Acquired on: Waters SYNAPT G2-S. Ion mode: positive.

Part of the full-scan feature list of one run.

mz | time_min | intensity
830.663 | 23.04 | 1.0e3
759.570 | 23.04 | 7.7e2
811.595 | 23.04 | 7.2e2
669.618 | 23.04 | 6.0e2
495.264 | 23.04 | 4.8e2
577.518 | 23.04 | 4.5e2
773.607 | 23.04 | 4.5e2
501.152 | 23.04 | 3.7e2
460.478 | 23.04 | 3.5e2
841.666 | 23.09 | 1.7e3
322.132 | 23.09 | 6.9e2
844.696 | 23.09 | 5.9e2
371.324 | 23.09 | 4.9e2
280.189 | 23.09 | 4.8e2
370.386 | 23.09 | 4.7e2
846.709 | 23.18 | 7.7e2
252.168 | 23.18 | 6.0e2
250.191 | 23.18 | 5.8e2
822.751 | 23.18 | 5.7e2
812.615 | 23.18 | 5.4e2
622.398 | 23.18 | 3.9e2
607.390 | 23.24 | 6.8e2
552.634 | 23.24 | 6.2e2
703.411 | 23.32 | 7.1e2
211.181 | 23.32 | 5.6e2
411.179 | 23.32 | 5.4e2
498.237 | 23.32 | 5.1e2
328.210 | 23.32 | 4.8e2
238.180 | 23.32 | 4.7e2
785.567 | 23.32 | 4.4e2
435.249 | 23.32 | 4.2e2
523.302 | 23.38 | 8.4e2
509.364 | 23.38 | 7.4e2
819.667 | 23.38 | 7.2e2
516.539 | 23.38 | 5.8e2
707.466 | 23.38 | 4.4e2
732.530 | 23.46 | 7.0e2
135.121 | 23.46 | 6.8e2
649.428 | 23.46 | 6.1e2
785.600 | 23.46 | 5.0e2
457.301 | 23.46 | 5.0e2
505.102 | 23.46 | 4.8e2
468.387 | 23.46 | 3.7e2
437.316 | 23.52 | 1.1e3
827.642 | 23.52 | 1.0e3
801.622 | 23.52 | 8.6e2
665.420 | 23.52 | 8.5e2
840.632 | 23.52 | 7.9e2
719.518 | 23.52 | 5.5e2
542.261 | 23.52 | 5.3e2
354.283 | 23.52 | 4.8e2
193.170 | 23.52 | 4.7e2
360.956 | 23.52 | 4.6e2
731.533 | 23.58 | 6.9e2
814.635 | 23.58 | 6.2e2
804.606 | 23.58 | 5.6e2
428.370 | 23.58 | 4.2e2
815.612 | 23.66 | 7.8e2
842.680 | 23.66 | 7.0e2
762.561 | 23.66 | 6.9e2
696.646 | 23.66 | 6.7e2
116.891 | 23.66 | 6.3e2
625.315 | 23.66 | 5.4e2
233.163 | 23.66 | 4.3e2
371.063 | 23.66 | 4.3e2
188.129 | 23.66 | 4.3e2
239.149 | 23.66 | 4.2e2
423.222 | 23.66 | 3.7e2
410.186 | 23.72 | 1.0e3
603.525 | 23.72 | 9.2e2
349.187 | 23.72 | 9.2e2
318.278 | 23.72 | 7.3e2
343.012 | 23.72 | 5.8e2
816.664 | 23.72 | 5.8e2
841.654 | 23.80 | 1.9e3
457.276 | 23.80 | 8.1e2
750.561 | 23.80 | 5.3e2
733.527 | 23.80 | 5.0e2
256.263 | 23.80 | 5.0e2
753.234 | 23.80 | 4.7e2
250.193 | 23.80 | 4.3e2
351.139 | 23.80 | 4.2e2
213.241 | 23.80 | 4.0e2
839.627 | 23.86 | 1.2e3
709.448 | 23.86 | 8.0e2
489.322 | 23.86 | 6.9e2
802.635 | 23.86 | 6.5e2
585.278 | 23.86 | 5.7e2
461.196 | 23.86 | 4.7e2
809.539 | 23.86 | 4.6e2
775.605 | 23.86 | 4.5e2
668.619 | 23.94 | 1.1e3
813.605 | 23.94 | 9.1e2
459.275 | 23.94 | 6.9e2
392.905 | 23.94 | 6.5e2
801.611 | 23.94 | 5.8e2
415.276 | 23.94 | 5.7e2
368.861 | 23.94 | 5.2e2
748.555 | 23.94 | 4.9e2
379.135 | 23.94 | 4.4e2
831.687 | 24.00 | 1.5e3
515.542 | 24.00 | 1.4e3
837.592 | 24.00 | 7.6e2
847.697 | 24.00 | 7.6e2
343.016 | 24.00 | 6.7e2
812.601 | 24.00 | 6.3e2
692.479 | 24.00 | 6.0e2
733.540 | 24.00 | 5.8e2
268.165 | 24.00 | 5.5e2
723.466 | 24.00 | 4.5e2
791.637 | 24.00 | 3.8e2
571.272 | 24.00 | 3.8e2
702.411 | 24.06 | 1.2e3
745.551 | 24.06 | 9.9e2
759.558 | 24.06 | 7.9e2
709.126 | 24.06 | 6.6e2
365.275 | 24.06 | 6.1e2
800.616 | 24.06 | 5.7e2
179.036 | 24.06 | 5.4e2
845.658 | 24.06 | 3.8e2
731.132 | 24.14 | 1.9e3
752.241 | 24.14 | 1.7e3
787.613 | 24.14 | 1.4e3
705.502 | 24.14 | 8.3e2
685.446 | 24.14 | 6.5e2
266.196 | 24.14 | 5.6e2
193.146 | 24.14 | 5.4e2
747.561 | 24.14 | 5.0e2
246.784 | 24.14 | 4.5e2
327.078 | 24.14 | 4.4e2
515.529 | 24.20 | 8.8e2
761.574 | 24.20 | 7.9e2
282.154 | 24.20 | 5.1e2
814.650 | 24.20 | 4.8e2
814.608 | 24.20 | 4.3e2
707.140 | 24.28 | 1.0e3
415.250 | 24.28 | 9.1e2
703.500 | 24.28 | 5.8e2
542.265 | 24.28 | 5.0e2
296.291 | 24.34 | 7.4e2
351.142 | 24.34 | 6.0e2
750.521 | 24.34 | 5.5e2
223.065 | 24.34 | 4.8e2
815.634 | 24.42 | 1.2e3
703.413 | 24.42 | 5.3e2
805.656 | 24.48 | 3.7e2
734.539 | 24.54 | 4.6e2
832.633 | 24.62 | 4.6e2
665.426 | 24.68 | 8.0e2
621.357 | 24.68 | 4.5e2
